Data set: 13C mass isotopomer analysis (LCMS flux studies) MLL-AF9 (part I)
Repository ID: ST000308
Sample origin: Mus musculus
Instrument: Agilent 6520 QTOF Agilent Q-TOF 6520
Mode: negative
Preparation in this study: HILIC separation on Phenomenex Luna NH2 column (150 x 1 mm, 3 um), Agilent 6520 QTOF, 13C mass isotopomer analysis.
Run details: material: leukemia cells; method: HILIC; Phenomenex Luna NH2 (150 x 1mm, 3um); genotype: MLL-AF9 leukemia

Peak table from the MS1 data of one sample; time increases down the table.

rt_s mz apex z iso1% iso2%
581 115.077 1.6e3 - - -
581 314.904 1.4e3 - - -
582 998.479 1.9e3 1 58 -
583 185.056 2.0e3 - - -
583 215.032 1.7e3 - - -
583 263.053 1.6e3 - - -
583 133.052 1.2e3 - - -
585 347.089 2.5e3 - - -
585 656.573 1.6e3 - - -
585 862.628 1.3e3 - - -
585 683.575 1.2e3 - - -
586 741.526 3.2e3 - - -
586 716.515 2.2e3 - - -
586 276.932 1.7e3 - - -
586 425.097 1.4e3 - - -
586 818.574 1.4e3 1 41 -
586 599.236 1.3e3 - - -
587 207.068 2.8e3 - - -
587 445.216 1.4e3 - - -
588 445.130 2.5e3 - - -
588 671.464 1.5e3 - - -
588 676.493 1.2e3 - - -
589 111.019 2.8e3 - - -
589 281.113 1.7e3 - - -
589 445.225 1.7e3 - - -
589 289.064 1.5e3 - - -
589 395.275 1.2e3 - - -
590 581.074 2.0e3 - - -
590 742.538 1.3e3 - - -
591 330.081 2.4e3 - - -
591 195.032 1.6e3 - - -
591 155.008 1.4e3 - - -
591 344.146 1.3e3 - - -
592 316.061 1.7e3 - - -
592 311.909 1.3e3 - - -
593 389.117 1.5e3 - - -
594 580.080 1.8e3 - - -
594 276.050 1.7e3 - - -
595 155.063 2.2e3 - - -
595 389.123 1.9e3 - - -
